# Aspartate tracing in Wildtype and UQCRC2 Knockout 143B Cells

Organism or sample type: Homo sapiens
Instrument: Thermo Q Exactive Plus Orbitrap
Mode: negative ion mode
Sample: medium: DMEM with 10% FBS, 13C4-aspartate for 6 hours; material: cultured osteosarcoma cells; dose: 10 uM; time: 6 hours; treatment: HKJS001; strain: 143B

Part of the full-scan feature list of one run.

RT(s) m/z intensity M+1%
906 149.046 3.1e4 -
906 198.923 2.8e4 -
906 107.024 2.6e4 -
906 214.188 2.3e4 -
908 94.992 2.4e5 -
908 116.923 3.4e4 -
908 108.020 3.4e4 -
908 128.070 2.4e4 -
908 211.169 2.3e4 -
909 157.130 5.4e4 -
912 122.043 2.8e4 -
912 100.003 2.3e4 -
913 157.115 6.1e4 -
913 160.050 3.2e4 -
913 237.133 3.2e4 -
913 179.070 2.9e4 -
913 93.008 2.3e4 -
913 146.045 2.3e4 -
913 179.055 2.3e4 -
915 115.002 2.3e4 -
916 120.044 2.7e4 -
916 100.924 2.7e4 -
916 111.080 2.5e4 -
918 122.966 3.1e4 -
918 126.055 2.4e4 -
918 164.107 2.3e4 -
919 116.923 4.1e4 -
921 157.115 6.7e4 -
921 114.935 3.5e4 -
921 136.995 2.8e4 -
921 150.055 2.6e4 -
922 133.064 3.3e4 -
922 113.096 2.6e4 -
924 94.036 2.1e5 -
924 75.993 3.2e4 -
924 186.157 2.3e4 -
927 107.024 7.2e4 -
927 82.040 4.8e4 -
927 137.890 3.7e4 -
927 184.097 3.5e4 -
